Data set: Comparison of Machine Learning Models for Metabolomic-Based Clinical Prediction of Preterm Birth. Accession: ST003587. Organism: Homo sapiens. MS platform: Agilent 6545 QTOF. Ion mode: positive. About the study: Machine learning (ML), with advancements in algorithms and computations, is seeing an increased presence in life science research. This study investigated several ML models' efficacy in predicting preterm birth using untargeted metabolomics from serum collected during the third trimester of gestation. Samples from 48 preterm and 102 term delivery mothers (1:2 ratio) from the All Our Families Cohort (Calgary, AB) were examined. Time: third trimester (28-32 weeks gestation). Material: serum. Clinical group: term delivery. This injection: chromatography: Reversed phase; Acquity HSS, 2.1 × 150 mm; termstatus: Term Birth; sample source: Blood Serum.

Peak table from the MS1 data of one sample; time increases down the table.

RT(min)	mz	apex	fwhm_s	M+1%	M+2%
3.75	365.177	8.1e2	7	-	-
3.75	243.054	5.6e2	3	-	-
3.75	171.064	5.5e2	5	-	-
3.76	352.222	1.3e3	3	-	-
3.76	252.134	3.0e3	3	17	-
3.77	330.178	2.5e3	3	17	-
3.77	499.252	7.0e2	3	-	-
3.77	245.099	1.8e3	4	-	-
3.77	239.139	1.7e3	6	-	-
3.77	154.086	6.5e2	4	-	-
3.78	140.107	2.3e3	3	-	-
3.78	319.135	1.6e3	4	-	-
3.78	211.144	6.6e2	3	-	-
3.78	155.107	2.2e3	3	-	-
3.78	343.031	1.8e3	3	-	-
3.78	238.106	8.3e2	5	-	-
3.79	190.084	3.9e3	3	10	-
3.79	185.079	2.2e3	4	-	-
3.79	520.262	6.6e2	6	-	-
3.79	133.539	6.2e2	8	-	-
3.80	283.165	1.4e3	5	-	-
3.80	96.960	5.5e2	71	-	-
3.80	388.183	1.2e3	5	25	-
3.81	168.101	1.5e3	3	-	-
3.81	432.210	1.2e3	4	23	-
3.81	283.114	8.2e2	7	-	-
3.81	236.090	7.1e2	7	-	-
3.81	410.227	6.6e2	3	-	-
3.81	205.084	3.5e3	3	-	-
3.81	221.079	3.0e3	3	12	-
3.81	193.084	2.1e3	5	-	-
3.81	125.107	1.6e3	3	-	-
3.81	617.314	1.5e3	7	25	-
3.81	344.157	1.1e3	3	-	-
3.81	464.235	9.5e2	3	40	-
3.81	167.068	6.5e2	5	-	-
3.81	432.240	5.4e2	16	-	-
3.81	449.243	5.2e2	8	-	-
3.82	171.113	3.5e3	3	8	-
3.82	144.102	2.1e3	4	-	-
3.82	158.154	1.7e3	3	-	-
3.82	174.058	1.2e3	3	-	-
3.82	315.148	1.0e3	3	43	-
3.82	156.102	9.2e2	3	-	-
3.82	142.032	6.0e2	3	-	-
3.82	112.533	5.6e2	4	-	-
3.83	295.132	1.2e3	4	-	-
3.83	139.076	1.2e3	4	-	-
3.83	272.124	6.9e2	7	-	-
3.83	123.117	6.3e2	8	-	-
3.83	197.128	5.6e2	3	-	-
3.83	93.070	5.3e2	6	-	-
3.83	197.079	3.5e3	6	10	-
3.83	177.052	5.6e2	6	-	-
3.84	160.053	1.3e3	4	-	-
3.84	169.134	1.2e3	3	-	-
3.84	182.035	1.2e3	4	-	-
3.84	97.065	1.1e3	6	-	-
3.84	243.083	9.6e2	6	-	-
3.84	248.128	5.9e2	4	-	-
3.84	111.081	1.7e3	5	-	-
3.84	134.547	1.1e3	6	-	-
3.84	146.060	7.0e2	4	-	-
3.85	294.133	4.0e3	5	-	-
3.85	243.120	2.7e3	9	11	-
3.85	361.172	1.0e3	3	-	-
3.86	505.301	3.5e3	9	23	-
3.86	501.267	1.0e3	18	34	-
3.86	490.251	1.0e3	3	-	-
3.86	291.131	8.0e2	5	-	-
3.86	153.091	7.0e2	6	-	-
3.86	575.303	6.4e2	5	-	-
3.86	114.033	5.2e2	5	-	-
3.86	225.073	2.5e3	5	-	-
3.86	556.309	1.3e3	9	-	-
3.86	408.248	6.6e2	16	-	-
3.87	237.110	1.3e3	4	-	-
3.87	307.128	7.2e2	7	-	-
3.87	152.107	6.8e2	6	-	-
3.87	295.078	6.3e2	4	-	-
3.87	281.134	5.7e2	20	-	-
3.87	215.089	1.1e3	6	-	-
3.87	195.063	6.4e2	9	-	-
3.87	461.274	5.3e2	18	-	-
3.88	524.283	1.5e3	3	28	-
3.88	115.075	5.4e2	7	-	-
3.88	180.100	1.3e3	10	-	-
3.88	256.154	9.3e2	3	-	-
3.89	171.065	4.0e3	4	10	-
3.89	446.226	9.1e2	16	-	-
3.89	125.523	6.2e2	5	-	-
3.89	242.175	3.7e3	4	15	-
3.89	224.164	1.3e3	4	-	-
3.89	215.029	1.2e3	5	-	-
3.89	250.084	1.2e3	5	-	-
3.89	122.054	7.0e2	5	-	-
3.90	273.064	9.1e2	6	-	-
3.90	309.181	7.8e2	8	-	-
3.91	529.294	2.5e3	14	-	-
3.91	299.146	1.3e3	5	-	-
